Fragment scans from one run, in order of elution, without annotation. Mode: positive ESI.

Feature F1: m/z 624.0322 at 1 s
{"masses": [393.969, 413.976, 415.969, 475.992, 477.988, 540.004, 541.004, 558.017, 622.028, 624.033], "heights": [3, 2, 2, 4, 5, 14, 2, 3, 100, 3]}

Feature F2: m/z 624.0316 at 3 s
{"masses": [393.970, 455.982, 475.994, 477.989, 540.004, 558.014, 622.028, 624.030], "heights": [4, 3, 2, 7, 11, 4, 100, 3]}

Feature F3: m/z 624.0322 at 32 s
{"masses": [393.973, 413.975, 415.971, 475.991, 477.988, 540.005, 558.015, 622.029, 624.032], "heights": [4, 2, 2, 3, 5, 12, 4, 100, 3]}

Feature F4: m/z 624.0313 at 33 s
{"masses": [393.969, 455.985, 475.993, 477.989, 540.004, 558.016, 622.029, 624.032], "heights": [3, 2, 3, 5, 13, 4, 100, 3]}

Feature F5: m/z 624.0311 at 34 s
{"masses": [393.968, 455.984, 475.992, 477.990, 540.006, 541.005, 558.016, 622.028, 624.032], "heights": [3, 2, 3, 5, 14, 2, 5, 100, 3]}

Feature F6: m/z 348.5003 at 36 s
{"masses": [97.018, 110.033, 110.075, 115.084, 120.077, 125.986, 136.061, 137.045, 138.061, 139.041, 153.898, 164.053, 164.118, 173.129, 175.120, 177.119, 177.997, 178.077, 179.069, 183.145, 184.067, 203.091, 209.001, 211.885, 219.856, 233.142, 234.950, 236.949, 243.877, 243.986, 249.177, 265.103, 269.336, 284.889, 291.005, 321.120], "heights": [10, 9, 12, 12, 17, 9, 100, 22, 9, 9, 9, 11, 9, 9, 9, 9, 9, 9, 10, 11, 11, 9, 10, 11, 9, 9, 11, 9, 9, 10, 9, 9, 10, 9, 9, 11]}

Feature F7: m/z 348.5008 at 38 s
{"masses": [97.028, 104.105, 119.033, 123.088, 136.062, 137.044, 137.066, 143.119, 157.112, 162.095, 163.103, 168.011, 177.035, 179.919, 187.063, 202.844, 203.014, 208.903, 224.099, 227.881, 237.017, 237.155, 240.134, 247.937, 254.137, 260.894, 262.144, 265.165, 272.862, 273.964, 275.240, 286.999, 298.082, 305.835, 306.096, 316.196], "heights": [16, 7, 7, 8, 100, 12, 13, 7, 7, 7, 7, 8, 7, 7, 7, 8, 7, 7, 8, 7, 7, 7, 7, 7, 7, 7, 8, 7, 7, 7, 8, 7, 10, 7, 8, 7]}

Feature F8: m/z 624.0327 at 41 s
{"masses": [393.969, 413.976, 455.986, 475.993, 477.988, 540.004, 541.009, 558.016, 622.028, 624.030], "heights": [3, 2, 2, 2, 4, 13, 2, 4, 100, 3]}

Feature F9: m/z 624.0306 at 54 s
{"masses": [393.972, 455.987, 475.993, 477.988, 540.004, 541.007, 558.015, 622.029, 624.035], "heights": [3, 3, 3, 5, 12, 2, 4, 100, 3]}

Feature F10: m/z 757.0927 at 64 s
{"masses": [136.071, 138.057, 200.135, 239.234, 240.051, 370.983, 390.896, 413.380, 440.847, 444.113, 449.843, 462.938, 476.034, 490.851, 530.901, 553.168, 560.683, 566.281, 572.679, 581.807, 602.023, 603.018, 603.565, 603.732, 620.522, 622.059, 630.757, 634.396, 643.390, 644.010, 644.097, 645.011, 651.767, 679.975, 684.878, 698.402], "heights": [32, 5, 5, 7, 7, 6, 5, 9, 5, 5, 6, 7, 5, 5, 5, 6, 5, 7, 5, 7, 6, 5, 5, 6, 8, 6, 5, 7, 5, 100, 5, 23, 5, 5, 6, 5]}

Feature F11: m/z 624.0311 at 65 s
{"masses": [393.970, 413.978, 455.987, 475.993, 477.989, 540.005, 558.016, 622.028, 624.030], "heights": [4, 2, 3, 3, 5, 14, 4, 100, 3]}

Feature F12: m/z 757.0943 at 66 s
{"masses": [118.070, 121.065, 136.074, 179.077, 252.037, 290.927, 336.182, 385.044, 432.215, 463.041, 466.912, 471.905, 477.982, 484.886, 501.098, 502.877, 503.194, 519.213, 519.984, 520.020, 538.207, 540.033, 550.718, 591.917, 597.464, 602.030, 615.727, 619.818, 620.933, 622.031, 643.804, 644.010, 645.009, 646.015, 668.909, 713.860], "heights": [5, 4, 17, 5, 4, 5, 4, 4, 4, 6, 4, 4, 5, 4, 4, 3, 4, 5, 6, 3, 4, 5, 4, 5, 6, 4, 4, 4, 4, 4, 4, 100, 23, 4, 6, 4]}

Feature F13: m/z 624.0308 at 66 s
{"masses": [393.969, 455.987, 475.993, 477.988, 540.006, 558.014, 622.028, 624.029], "heights": [4, 3, 3, 5, 13, 5, 100, 2]}

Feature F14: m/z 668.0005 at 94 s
{"masses": [210.067, 221.133, 227.995, 245.937, 267.031, 267.939, 269.927, 313.051, 337.205, 393.952, 393.986, 394.987, 398.969, 439.732, 447.971, 458.010, 459.225, 470.739, 477.987, 532.893, 540.004, 554.011, 555.896, 558.004, 577.781, 591.844, 618.629, 620.606, 621.891, 622.027, 622.105, 622.719, 623.036, 624.026, 624.103, 650.467], "heights": [3, 6, 4, 3, 3, 3, 3, 4, 3, 4, 3, 3, 3, 3, 3, 3, 3, 3, 5, 3, 22, 3, 3, 4, 3, 3, 3, 3, 3, 100, 3, 3, 16, 6, 3, 3]}

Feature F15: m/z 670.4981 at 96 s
{"masses": [131.006, 173.992, 197.072, 255.143, 282.924, 290.014, 332.942, 353.106, 359.719, 367.930, 393.964, 424.459, 439.190, 441.169, 456.474, 488.385, 499.091, 518.279, 540.422, 541.982, 542.932, 554.292, 557.464, 557.864, 559.002, 566.328, 574.399, 577.388, 602.027, 603.018, 622.028, 622.124, 623.016, 623.102, 641.005, 650.000], "heights": [11, 10, 9, 9, 8, 11, 9, 9, 9, 12, 10, 10, 10, 10, 14, 9, 9, 13, 10, 9, 12, 10, 9, 12, 10, 10, 9, 9, 11, 10, 100, 9, 33, 9, 14, 9]}

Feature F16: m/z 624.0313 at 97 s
{"masses": [393.971, 455.987, 475.991, 477.988, 540.006, 558.014, 622.028, 624.032], "heights": [3, 3, 3, 6, 13, 4, 100, 2]}

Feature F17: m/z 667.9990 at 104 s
{"masses": [138.057, 185.090, 206.932, 311.170, 352.030, 373.248, 416.960, 417.989, 423.283, 436.255, 458.841, 460.172, 465.164, 466.469, 468.772, 475.985, 477.225, 477.977, 481.945, 499.029, 519.735, 525.440, 540.002, 554.700, 558.012, 559.741, 569.074, 586.063, 587.837, 602.017, 609.845, 622.028, 622.333, 623.027, 625.032, 652.575], "heights": [4, 4, 4, 4, 4, 5, 5, 4, 4, 4, 4, 5, 4, 4, 3, 4, 4, 5, 3, 4, 4, 4, 10, 4, 5, 4, 4, 4, 4, 5, 5, 100, 4, 27, 4, 4]}

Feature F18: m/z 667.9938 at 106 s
{"masses": [112.055, 141.098, 152.091, 243.113, 246.923, 289.946, 309.952, 311.911, 321.209, 330.662, 331.944, 332.997, 343.089, 375.790, 393.971, 415.981, 424.894, 427.178, 457.001, 457.989, 470.795, 473.052, 475.975, 477.991, 540.007, 552.111, 558.008, 571.432, 583.228, 602.029, 603.013, 620.636, 622.026, 623.034, 624.015, 646.944], "heights": [3, 3, 4, 3, 3, 3, 3, 3, 3, 3, 3, 3, 3, 3, 5, 3, 3, 3, 3, 3, 3, 3, 3, 5, 10, 3, 3, 3, 3, 3, 3, 4, 100, 25, 4, 3]}

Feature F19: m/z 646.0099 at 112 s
{"masses": [102.052, 112.084, 126.991, 177.058, 263.062, 295.907, 337.202, 344.901, 348.915, 354.169, 357.243, 362.859, 362.920, 378.801, 403.785, 408.884, 415.839, 418.897, 429.328, 436.346, 448.198, 470.160, 471.106, 477.538, 499.909, 508.289, 540.015, 541.820, 543.081, 547.547, 555.084, 561.640, 606.973, 622.030, 623.023, 644.008], "heights": [9, 9, 10, 7, 8, 10, 8, 9, 10, 8, 7, 7, 8, 8, 8, 8, 10, 10, 8, 8, 9, 9, 6, 10, 9, 8, 7, 7, 7, 7, 9, 8, 7, 11, 7, 100]}

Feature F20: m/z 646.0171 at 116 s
{"masses": [91.054, 97.030, 183.951, 237.124, 280.899, 286.975, 309.928, 334.018, 353.174, 356.199, 359.357, 375.913, 391.975, 394.940, 412.894, 459.869, 472.866, 478.548, 483.462, 485.026, 495.904, 499.945, 500.902, 515.799, 517.998, 522.224, 558.847, 559.058, 560.028, 561.895, 562.758, 564.824, 602.016, 621.817, 622.023, 644.006], "heights": [11, 7, 9, 8, 7, 12, 10, 10, 8, 10, 9, 7, 10, 8, 10, 10, 8, 8, 11, 7, 7, 9, 9, 8, 8, 9, 7, 7, 9, 8, 7, 8, 8, 8, 7, 100]}

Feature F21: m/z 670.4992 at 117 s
{"masses": [112.051, 181.101, 188.913, 206.938, 275.851, 292.919, 297.158, 338.829, 338.892, 365.187, 373.971, 384.134, 392.894, 393.980, 439.069, 448.085, 449.405, 466.031, 476.021, 477.990, 482.312, 483.944, 507.754, 522.274, 532.025, 534.162, 541.007, 562.013, 579.792, 601.143, 602.014, 609.349, 622.027, 623.030, 624.032, 661.999], "heights": [17, 14, 13, 12, 12, 13, 16, 13, 13, 17, 11, 12, 12, 13, 12, 12, 13, 14, 15, 23, 12, 12, 14, 18, 14, 18, 14, 12, 12, 14, 12, 13, 100, 84, 16, 13]}

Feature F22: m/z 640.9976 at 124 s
{"masses": [136.061, 152.057, 186.965, 311.173, 311.313, 318.994, 354.210, 365.841, 371.193, 375.431, 385.935, 397.773, 432.935, 442.348, 446.195, 446.914, 455.997, 456.720, 458.841, 461.860, 467.394, 470.795, 478.996, 492.589, 493.938, 500.252, 508.844, 514.728, 531.919, 542.023, 599.962, 602.023, 603.036, 619.977, 622.003, 631.256], "heights": [35, 26, 26, 25, 26, 32, 24, 26, 29, 34, 24, 28, 29, 27, 29, 33, 24, 27, 32, 29, 29, 26, 34, 29, 26, 24, 27, 28, 31, 25, 37, 100, 46, 26, 28, 27]}

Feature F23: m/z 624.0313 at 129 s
{"masses": [393.970, 415.971, 455.986, 475.993, 477.989, 540.005, 558.014, 622.028, 624.036], "heights": [4, 2, 3, 3, 6, 13, 4, 100, 3]}

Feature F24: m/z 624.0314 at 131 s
{"masses": [331.951, 393.970, 413.975, 455.987, 475.993, 477.988, 540.005, 558.014, 622.028, 624.030], "heights": [2, 3, 2, 2, 3, 5, 14, 4, 100, 3]}

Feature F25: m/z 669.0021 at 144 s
{"masses": [144.068, 150.075, 152.057, 157.022, 220.107, 318.902, 331.961, 370.278, 377.439, 379.817, 389.905, 393.977, 397.455, 404.157, 414.983, 429.398, 434.987, 443.044, 453.176, 485.819, 489.397, 520.029, 532.155, 538.457, 540.006, 548.907, 558.021, 566.433, 568.286, 580.290, 589.716, 589.933, 602.024, 603.020, 622.027, 623.032], "heights": [6, 5, 5, 6, 5, 5, 6, 6, 6, 5, 5, 8, 5, 5, 6, 5, 5, 5, 5, 5, 6, 5, 6, 6, 12, 6, 6, 5, 6, 5, 5, 5, 8, 5, 100, 19]}

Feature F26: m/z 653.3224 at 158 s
{"masses": [101.073, 119.043, 120.082, 158.093, 175.067, 175.120, 178.095, 203.115, 216.142, 249.126, 259.110, 259.136, 266.950, 271.951, 358.188, 361.149, 361.187, 391.825, 400.166, 422.833, 435.174, 438.498, 447.234, 464.172, 476.734, 482.552, 502.944, 508.265, 528.253, 599.236, 602.070, 603.291, 610.729, 622.044, 629.717, 653.325], "heights": [23, 10, 15, 13, 12, 25, 11, 11, 11, 11, 33, 17, 13, 11, 12, 13, 13, 13, 10, 11, 11, 11, 11, 12, 10, 13, 14, 11, 11, 11, 11, 10, 11, 20, 10, 100]}

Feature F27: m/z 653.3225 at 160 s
{"masses": [113.090, 120.081, 152.053, 158.091, 175.120, 182.061, 185.100, 213.139, 219.128, 238.130, 259.112, 259.139, 260.106, 277.116, 285.107, 334.852, 366.233, 395.157, 403.141, 416.322, 433.208, 436.882, 443.203, 475.557, 480.282, 493.310, 501.285, 520.960, 559.745, 599.270, 600.313, 602.041, 609.301, 611.852, 650.360, 653.319], "heights": [11, 18, 19, 10, 16, 9, 11, 19, 10, 10, 10, 19, 17, 12, 19, 10, 10, 12, 12, 9, 12, 9, 10, 10, 11, 9, 13, 10, 10, 10, 15, 16, 10, 13, 10, 100]}

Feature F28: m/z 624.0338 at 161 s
{"masses": [393.969, 413.977, 455.987, 475.994, 477.987, 540.005, 558.016, 622.028, 624.034], "heights": [3, 2, 3, 4, 6, 12, 4, 100, 2]}

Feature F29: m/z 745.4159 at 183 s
{"masses": [98.035, 136.057, 138.050, 194.130, 205.098, 215.136, 243.128, 253.164, 371.252, 376.820, 382.206, 433.258, 445.821, 466.297, 475.826, 485.140, 499.315, 525.325, 551.578, 552.321, 564.322, 599.684, 600.767, 602.037, 602.837, 614.947, 617.365, 618.360, 622.026, 653.923, 664.048, 674.283, 705.981, 706.977, 735.385, 745.418], "heights": [9, 11, 8, 8, 10, 7, 15, 16, 8, 9, 7, 8, 9, 9, 8, 9, 8, 10, 8, 8, 8, 8, 7, 8, 8, 12, 8, 10, 11, 8, 11, 9, 8, 10, 8, 100]}

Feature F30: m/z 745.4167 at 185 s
{"masses": [142.089, 183.148, 211.066, 225.124, 244.101, 253.170, 254.169, 270.097, 347.177, 389.088, 399.242, 412.805, 453.279, 465.562, 465.652, 476.260, 479.257, 497.305, 497.837, 506.247, 510.663, 513.230, 519.448, 535.551, 554.976, 567.072, 573.536, 591.587, 617.362, 621.999, 625.240, 627.910, 644.283, 651.888, 701.378, 745.419], "heights": [13, 11, 14, 18, 12, 30, 20, 12, 11, 13, 15, 17, 13, 12, 13, 11, 11, 11, 14, 13, 11, 11, 11, 13, 12, 11, 12, 11, 12, 16, 13, 13, 14, 13, 15, 100]}

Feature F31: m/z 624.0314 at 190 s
{"masses": [393.971, 475.992, 477.988, 540.005, 541.010, 558.016, 622.028, 624.033], "heights": [4, 3, 5, 13, 2, 4, 100, 2]}

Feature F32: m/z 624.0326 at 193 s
{"masses": [393.970, 455.987, 475.993, 477.988, 540.004, 541.006, 558.015, 622.028, 624.032], "heights": [2, 3, 3, 4, 13, 2, 4, 100, 4]}

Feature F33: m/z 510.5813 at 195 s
{"masses": [102.054, 110.072, 111.071, 116.072, 119.051, 120.057, 129.067, 129.101, 136.075, 147.039, 154.061, 157.090, 157.132, 175.118, 181.107, 185.126, 201.088, 209.102, 227.111, 228.127, 258.104, 266.132, 275.096, 287.136, 304.159, 335.668, 337.196, 365.195, 371.185, 408.223, 417.244, 430.209, 436.235, 488.281, 493.251, 495.236], "heights": [42, 86, 24, 28, 24, 23, 25, 28, 100, 27, 24, 28, 45, 78, 28, 45, 60, 77, 25, 25, 27, 43, 23, 39, 41, 31, 53, 43, 26, 26, 25, 26, 26, 53, 25, 27]}

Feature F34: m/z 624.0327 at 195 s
{"masses": [331.951, 393.970, 415.973, 455.987, 475.994, 477.989, 540.006, 558.018, 622.028, 624.030], "heights": [2, 3, 2, 3, 3, 5, 14, 4, 100, 3]}

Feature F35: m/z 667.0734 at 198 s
{"masses": [101.073, 110.070, 129.102, 148.062, 173.131, 175.129, 183.107, 187.077, 213.137, 226.092, 242.185, 245.089, 246.095, 253.090, 275.125, 285.165, 307.665, 345.407, 368.117, 380.195, 447.487, 464.001, 481.216, 506.664, 526.786, 527.302, 540.001, 555.792, 600.321, 622.025, 623.049, 624.045, 628.248, 638.271, 648.306, 662.808], "heights": [9, 15, 45, 11, 23, 8, 8, 8, 12, 9, 18, 8, 13, 16, 13, 10, 9, 9, 15, 8, 8, 8, 13, 9, 9, 9, 10, 9, 9, 100, 15, 9, 9, 8, 8, 12]}

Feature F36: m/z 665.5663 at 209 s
{"masses": [64.010, 95.055, 110.070, 126.131, 129.101, 130.048, 136.077, 152.064, 186.098, 197.161, 212.140, 216.128, 247.154, 249.156, 251.102, 314.168, 346.130, 356.180, 363.959, 405.186, 423.208, 477.903, 522.287, 529.636, 549.957, 553.191, 560.287, 575.210, 583.569, 593.278, 594.961, 596.306, 607.046, 622.024, 623.034, 658.291], "heights": [7, 8, 18, 7, 32, 13, 25, 7, 7, 16, 8, 7, 8, 7, 8, 7, 7, 8, 7, 8, 12, 10, 10, 8, 8, 7, 8, 7, 8, 9, 7, 7, 7, 100, 19, 8]}

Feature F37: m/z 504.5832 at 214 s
{"masses": [102.054, 104.053, 111.094, 114.054, 129.101, 130.085, 136.076, 139.083, 147.110, 167.081, 170.063, 171.077, 173.093, 173.128, 181.060, 185.089, 186.124, 191.080, 199.072, 217.078, 219.078, 226.118, 227.060, 230.147, 245.076, 247.073, 247.144, 250.120, 260.108, 261.086, 310.177, 343.236, 371.176, 424.212, 459.144, 461.233], "heights": [45, 28, 15, 20, 100, 13, 39, 14, 27, 12, 12, 35, 21, 12, 13, 19, 16, 14, 20, 16, 34, 15, 33, 17, 42, 14, 17, 15, 12, 28, 20, 15, 15, 23, 16, 14]}

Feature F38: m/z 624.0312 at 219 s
{"masses": [331.952, 393.971, 413.976, 415.971, 455.989, 475.993, 477.987, 540.004, 558.018, 622.029, 624.031], "heights": [2, 3, 3, 2, 3, 3, 5, 13, 6, 100, 2]}

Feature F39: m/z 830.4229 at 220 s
{"masses": [102.054, 129.102, 130.105, 183.149, 185.091, 187.071, 198.124, 209.095, 213.087, 215.136, 216.134, 217.081, 226.118, 240.099, 240.134, 244.127, 258.110, 258.149, 308.160, 313.186, 325.187, 355.160, 373.173, 415.164, 424.219, 442.229, 514.262, 544.206, 585.247, 619.292, 787.341, 827.919, 828.090, 828.244, 828.431, 828.586], "heights": [8, 100, 16, 12, 7, 13, 10, 10, 26, 11, 11, 9, 41, 8, 19, 29, 9, 8, 8, 12, 7, 12, 7, 8, 6, 8, 7, 8, 7, 8, 6, 12, 12, 8, 12, 7]}

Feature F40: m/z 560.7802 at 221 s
{"masses": [102.053, 114.056, 129.101, 140.076, 155.080, 159.089, 161.126, 174.128, 181.064, 182.069, 199.073, 209.103, 213.083, 216.092, 219.076, 225.128, 227.066, 230.149, 240.135, 243.093, 245.080, 258.140, 274.211, 297.160, 303.189, 323.171, 326.216, 341.197, 358.122, 402.298, 495.256, 503.358, 504.346, 551.774, 552.298, 560.778], "heights": [28, 24, 100, 28, 23, 19, 22, 28, 19, 20, 27, 20, 20, 23, 21, 26, 21, 51, 19, 33, 40, 21, 38, 21, 20, 19, 23, 22, 45, 22, 22, 21, 20, 33, 19, 24]}

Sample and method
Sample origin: Homo sapiens
Instrument: maXis
Study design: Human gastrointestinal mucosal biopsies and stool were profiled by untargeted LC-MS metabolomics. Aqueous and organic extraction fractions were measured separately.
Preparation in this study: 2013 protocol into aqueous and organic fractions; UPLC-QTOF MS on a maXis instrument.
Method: aqueous extract, maXis
Material: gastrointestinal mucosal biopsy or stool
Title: Human dataset
